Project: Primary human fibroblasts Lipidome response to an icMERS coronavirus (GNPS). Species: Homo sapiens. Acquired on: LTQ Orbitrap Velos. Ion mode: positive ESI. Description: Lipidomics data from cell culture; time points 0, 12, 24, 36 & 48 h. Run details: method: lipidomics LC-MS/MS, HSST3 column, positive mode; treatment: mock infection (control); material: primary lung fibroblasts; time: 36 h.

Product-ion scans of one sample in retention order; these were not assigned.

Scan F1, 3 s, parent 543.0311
177.1825; 23 | 181.0326; 19 | 441.0375; 47 | 442.3849; 21 | 470.1274; 21 |
485.4502; 21 | 497.3596; 44 | 499.0823; 58 | 525.3228; 24 | 526.2556; 100

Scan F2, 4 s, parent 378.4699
213.0268; 20 | 225.2098; 19 | 262.2720; 34 | 298.0799; 19 | 315.0457; 43 |
319.1335; 24 | 333.3194; 20 | 360.1950; 33 | 361.1443; 100 | 362.3004; 43

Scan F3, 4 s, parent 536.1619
149.0444; 51 | 167.0550; 15 | 221.0836; 11 | 223.0629; 11 | 281.0504; 62 |
299.0610; 100 | 341.0168; 9 | 344.9753; 20 | 359.0276; 16 | 415.0355; 48

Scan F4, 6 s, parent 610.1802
149.0443; 16 | 221.0835; 26 | 239.0940; 18 | 281.0504; 13 | 285.0088; 28 |
299.0609; 22 | 355.0687; 100 | 400.9834; 11 | 415.0349; 11 | 418.9943; 7

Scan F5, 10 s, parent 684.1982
149.0443; 35 | 221.0835; 32 | 225.0421; 33 | 239.0941; 21 | 285.0087; 25 |
299.0610; 18 | 341.0167; 49 | 355.0685; 46 | 359.0274; 100 | 429.0865; 16

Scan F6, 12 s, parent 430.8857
208.9583; 11 | 210.9872; 5 | 318.8974; 49 | 319.7849; 3 | 320.9144; 100 |
341.0604; 4 | 342.0076; 8 | 343.0066; 18 | 343.6726; 3 | 413.1996; 8

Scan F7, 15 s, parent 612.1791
149.0442; 23 | 221.0833; 31 | 239.0936; 18 | 285.0087; 25 | 287.0055; 19 |
299.0606; 19 | 301.0575; 15 | 355.0686; 67 | 356.0690; 37 | 357.0663; 100

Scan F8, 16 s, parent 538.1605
149.0443; 83 | 151.0410; 22 | 167.0548; 25 | 281.0503; 48 | 283.0475; 61 |
299.0607; 83 | 300.0610; 39 | 301.0580; 100 | 346.9726; 26 | 417.0331; 83

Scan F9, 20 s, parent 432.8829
208.8720; 4 | 210.9979; 10 | 318.9990; 10 | 320.9143; 100 | 322.8811; 66 |
369.2369; 4 | 370.1813; 4 | 414.4166; 7 | 415.1888; 18 | 416.2674; 3

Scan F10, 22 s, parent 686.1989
149.0445; 46 | 221.0836; 53 | 225.0421; 44 | 343.0145; 49 | 355.0692; 55 |
357.0667; 57 | 359.0273; 93 | 360.0278; 48 | 361.0248; 100 | 431.0845; 46

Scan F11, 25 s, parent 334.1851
97.1096; 25 | 101.0612; 20 | 113.0846; 21 | 131.1001; 19 | 169.1073; 26 |
171.1603; 47 | 291.2744; 21 | 299.1808; 38 | 316.3263; 60 | 317.2382; 100

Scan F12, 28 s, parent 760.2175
149.0443; 100 | 221.0834; 43 | 225.0422; 47 | 281.0510; 54 | 299.0610; 93 |
300.0607; 35 | 301.0578; 39 | 359.0270; 48 | 361.0243; 52 | 417.0338; 30

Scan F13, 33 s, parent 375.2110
170.1163; 16 | 265.0342; 12 | 312.2595; 13 | 315.0970; 47 | 317.0107; 18 |
331.1149; 40 | 339.3081; 20 | 340.0378; 12 | 357.2092; 100 | 358.2195; 35

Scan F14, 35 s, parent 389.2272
203.0377; 12 | 278.8008; 24 | 329.1302; 34 | 330.2568; 13 | 343.7893; 16 |
344.7203; 28 | 354.2650; 25 | 371.2435; 100 | 372.3032; 98 | 380.7001; 16

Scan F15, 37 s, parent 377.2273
221.1915; 18 | 279.2365; 19 | 317.0602; 31 | 318.0549; 22 | 319.1409; 15 |
335.2644; 16 | 342.2946; 21 | 347.4230; 20 | 359.2542; 100 | 360.1071; 56

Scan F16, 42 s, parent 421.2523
281.2613; 22 | 333.1521; 19 | 358.2046; 22 | 361.1808; 25 | 363.3502; 38 |
376.4658; 25 | 377.2791; 23 | 403.2072; 100 | 404.2577; 34 | 405.0314; 19

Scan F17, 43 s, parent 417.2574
285.0309; 16 | 329.0536; 32 | 337.1049; 16 | 339.1667; 11 | 354.2185; 11 |
356.2013; 13 | 357.0162; 35 | 373.0551; 16 | 399.2729; 100 | 400.1497; 17

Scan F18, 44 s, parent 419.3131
126.9833; 40 | 275.2568; 100 | 293.2921; 73 | 331.2259; 13 | 359.0760; 18 |
361.4149; 23 | 376.2424; 13 | 384.1446; 15 | 401.2440; 83 | 402.2678; 55

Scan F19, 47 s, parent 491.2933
347.2931; 14 | 403.1331; 17 | 417.1796; 15 | 431.0797; 25 | 432.1189; 18 |
433.2654; 35 | 455.3824; 14 | 461.1838; 22 | 473.3008; 100 | 474.2069; 32

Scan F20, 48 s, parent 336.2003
131.1029; 13 | 169.1910; 12 | 264.2052; 14 | 273.0685; 26 | 276.1400; 13 |
292.1302; 15 | 294.2769; 20 | 301.1831; 56 | 318.2851; 100 | 319.2076; 39

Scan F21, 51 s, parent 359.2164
143.1416; 15 | 183.1713; 15 | 269.1147; 12 | 271.2849; 15 | 297.1603; 17 |
299.1516; 15 | 314.8694; 17 | 323.9438; 20 | 341.1032; 100 | 342.1888; 79

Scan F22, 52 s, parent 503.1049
221.1355; 11 | 281.0359; 100 | 282.9745; 10 | 341.1026; 17 | 415.1211; 30 |
441.1773; 11 | 443.1795; 9 | 468.2859; 11 | 485.2398; 30 | 486.2129; 15

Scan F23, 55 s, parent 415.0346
265.1240; 20 | 281.2855; 19 | 283.2654; 16 | 326.9358; 30 | 354.9980; 59 |
357.3315; 22 | 369.1708; 18 | 379.1507; 28 | 396.6586; 34 | 397.2833; 100

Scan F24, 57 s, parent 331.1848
176.9482; 11 | 178.1348; 9 | 253.1000; 34 | 255.0651; 27 | 271.2095; 12 |
273.1670; 8 | 285.1984; 20 | 287.0919; 16 | 313.1786; 100 | 314.2244; 21

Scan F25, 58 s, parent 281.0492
109.1009; 3 | 123.0795; 3 | 137.0954; 2 | 212.9339; 3 | 235.1301; 3 |
245.1544; 3 | 254.9411; 5 | 263.1262; 6 | 263.1618; 3 | 281.0500; 100

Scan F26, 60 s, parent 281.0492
137.1712; 9 | 165.2058; 5 | 193.2331; 6 | 221.2109; 8 | 222.1808; 6 |
235.2550; 8 | 239.2108; 11 | 245.2566; 13 | 263.2418; 100 | 264.2516; 7

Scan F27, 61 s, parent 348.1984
113.0898; 20 | 137.1109; 13 | 285.2127; 16 | 286.2741; 12 | 302.2289; 13 |
303.2395; 15 | 312.2865; 11 | 313.1984; 68 | 330.2356; 62 | 331.1877; 100

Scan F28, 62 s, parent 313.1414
153.1695; 16 | 183.1414; 27 | 205.1130; 17 | 239.1960; 22 | 253.1970; 36 |
267.2080; 14 | 269.0866; 15 | 277.2455; 23 | 285.2898; 28 | 295.1503; 100

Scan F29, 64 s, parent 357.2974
113.1237; 19 | 115.0133; 24 | 133.0878; 18 | 227.1819; 22 | 245.1828; 100 |
269.0519; 13 | 297.0983; 17 | 313.0035; 14 | 339.1354; 61 | 340.1013; 21

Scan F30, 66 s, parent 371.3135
129.0490; 21 | 147.1046; 22 | 241.2492; 25 | 259.2140; 100 | 272.9905; 5 |
297.2054; 4 | 335.2915; 7 | 353.3364; 21 | 354.4104; 7 | 355.1190; 53
